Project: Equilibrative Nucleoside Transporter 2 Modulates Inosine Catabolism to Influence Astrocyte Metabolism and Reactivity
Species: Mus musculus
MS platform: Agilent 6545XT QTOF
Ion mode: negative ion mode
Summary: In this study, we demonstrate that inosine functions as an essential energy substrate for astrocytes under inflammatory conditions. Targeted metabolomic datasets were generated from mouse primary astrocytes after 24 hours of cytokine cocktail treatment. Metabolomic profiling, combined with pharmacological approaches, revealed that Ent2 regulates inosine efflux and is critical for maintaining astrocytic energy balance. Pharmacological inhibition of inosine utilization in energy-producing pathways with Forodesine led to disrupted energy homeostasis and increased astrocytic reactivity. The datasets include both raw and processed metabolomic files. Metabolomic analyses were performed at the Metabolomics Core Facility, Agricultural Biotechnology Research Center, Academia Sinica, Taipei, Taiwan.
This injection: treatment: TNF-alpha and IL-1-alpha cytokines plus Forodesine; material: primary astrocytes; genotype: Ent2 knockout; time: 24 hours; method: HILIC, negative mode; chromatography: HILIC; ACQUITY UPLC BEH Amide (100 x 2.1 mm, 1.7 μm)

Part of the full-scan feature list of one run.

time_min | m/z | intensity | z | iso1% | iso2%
3.46 | 1276.7 | 4.3e2 | - | - | -
3.47 | 453.9 | 1.3e3 | - | - | -
3.47 | 61.0 | 5.2e2 | - | - | -
3.49 | 942.8 | 4.0e3 | - | - | -
3.49 | 990.8 | 3.9e2 | - | - | -
3.49 | 59.0 | 1.7e5 | 1 | 1 | -
3.49 | 744.9 | 3.1e4 | - | - | -
3.49 | 255.0 | 2.4e4 | 1 | 5 | -
3.49 | 452.9 | 1.8e4 | - | - | -
3.49 | 650.9 | 1.6e3 | - | - | -
3.50 | 842.8 | 1.6e4 | - | - | -
3.50 | 746.8 | 1.2e4 | - | - | -
3.50 | 353.9 | 4.4e3 | - | - | -
3.51 | 159.0 | 1.6e4 | 1 | 4 | -
3.52 | 844.8 | 8.0e3 | - | - | -
3.52 | 1040.8 | 2.1e3 | 1 | 25 | -
3.53 | 943.8 | 7.3e2 | - | - | -
3.54 | 354.9 | 1.3e4 | 1 | 6 | 6
3.54 | 1138.8 | 1.1e3 | - | - | -
3.54 | 1137.8 | 5.8e2 | - | - | -
3.54 | 1187.7 | 4.1e2 | - | - | -
3.54 | 1038.8 | 2.6e3 | - | - | -
3.54 | 1284.7 | 3.9e2 | - | - | -
3.55 | 944.8 | 8.9e2 | - | - | -
3.56 | 1136.8 | 9.0e2 | - | - | -
3.56 | 1042.8 | 5.6e2 | - | - | -
3.57 | 940.8 | 6.8e3 | 1 | 16 | -
3.57 | 1186.7 | 3.9e2 | - | - | -
3.58 | 451.9 | 5.0e3 | - | - | -
3.59 | 846.8 | 1.4e3 | - | - | -
3.59 | 552.9 | 1.1e3 | - | - | -
3.59 | 1334.7 | 5.0e2 | - | - | -
3.59 | 548.9 | 4.4e4 | 1 | 7 | 25
3.60 | 352.9 | 9.9e4 | - | - | -
3.60 | 450.9 | 9.5e4 | - | - | -
3.60 | 1039.8 | 9.6e2 | - | - | -
3.60 | 845.8 | 9.1e2 | - | - | -
3.60 | 1235.7 | 5.6e2 | - | - | -
3.61 | 1088.8 | 4.4e2 | - | - | -
3.61 | 1333.7 | 3.6e2 | - | - | -
3.63 | 1236.7 | 9.1e2 | 1 | 41 | -
3.64 | 454.9 | 1.2e3 | - | - | -
3.64 | 1285.7 | 4.0e2 | - | - | -
3.64 | 1234.7 | 6.1e2 | - | - | -
3.69 | 88.0 | 1.1e3 | - | - | -
3.72 | 866.8 | 5.1e2 | - | - | -
3.73 | 925.8 | 4.1e2 | - | - | -
3.74 | 729.9 | 8.4e2 | - | - | -
3.74 | 1024.8 | 7.4e2 | - | - | -
3.74 | 964.8 | 4.2e2 | - | - | -
3.75 | 826.9 | 5.2e3 | 1 | 12 | -
3.75 | 924.8 | 2.1e3 | - | - | -
3.75 | 1022.8 | 9.2e2 | - | - | -
3.75 | 670.8 | 4.9e2 | - | - | -
3.75 | 768.8 | 3.7e2 | - | - | -
3.76 | 434.9 | 3.3e4 | 1 | 6 | 14
3.76 | 532.9 | 1.4e4 | 1 | 7 | 20
3.76 | 630.9 | 1.2e4 | 1 | 8 | 26
3.76 | 728.9 | 7.4e3 | - | - | -
3.76 | 730.9 | 2.6e3 | - | - | -
3.77 | 337.0 | 3.3e4 | 1 | 5 | 8
3.77 | 239.0 | 1.8e4 | 1 | 4 | 5
3.77 | 614.9 | 9.5e3 | 1 | 10 | 22
3.77 | 712.9 | 6.5e3 | 1 | 11 | -
3.77 | 810.9 | 4.2e3 | - | - | -
3.77 | 908.9 | 1.7e3 | - | - | -
3.78 | 321.0 | 4.5e4 | 1 | 4 | 4
3.78 | 419.0 | 3.6e4 | 1 | 5 | 7
3.78 | 501.0 | 1.9e4 | 1 | 7 | 7
3.78 | 599.0 | 1.3e4 | - | - | -
3.78 | 516.9 | 1.3e4 | 1 | 7 | 16
3.78 | 696.9 | 8.1e3 | - | - | -
3.78 | 794.9 | 4.7e3 | - | - | -
3.79 | 403.0 | 6.2e4 | 1 | 4 | 4
3.79 | 665.0 | 2.0e4 | 1 | 9 | 8
3.79 | 583.0 | 1.9e4 | 1 | 7 | 8
3.79 | 681.0 | 9.5e3 | - | - | -
3.79 | 763.0 | 9.3e3 | - | - | -
3.79 | 845.0 | 4.3e3 | - | - | -
3.79 | 141.0 | 8.2e5 | 1 | 2 | -
3.79 | 485.0 | 3.9e4 | 1 | 6 | 4
3.79 | 567.0 | 3.6e4 | 1 | 7 | 4
3.79 | 747.0 | 1.4e4 | 1 | 11 | 11
3.79 | 829.0 | 7.2e3 | 1 | 13 | 12
3.79 | 911.0 | 3.3e3 | 1 | 19 | 14
3.79 | 926.9 | 1.8e3 | - | - | -
3.79 | 1008.9 | 1.1e3 | - | - | -
3.79 | 225.0 | 5.0e2 | - | - | -
3.80 | 223.0 | 8.8e4 | - | - | -
3.80 | 649.0 | 4.1e4 | 1 | 8 | 4
3.80 | 993.0 | 1.7e3 | 1 | 31 | -
3.80 | 1075.0 | 7.4e2 | - | - | -
3.80 | 1239.0 | 4.6e2 | - | - | -
3.80 | 1157.0 | 4.4e2 | - | - | -
3.81 | 305.0 | 1.9e5 | 1 | 4 | 1
3.81 | 731.0 | 3.1e4 | 1 | 10 | 4
3.81 | 813.0 | 1.2e4 | 1 | 14 | 6
3.81 | 895.0 | 4.9e3 | 1 | 17 | 9
3.81 | 977.0 | 2.9e3 | 1 | 22 | -
3.81 | 1018.0 | 4.2e2 | - | - | -
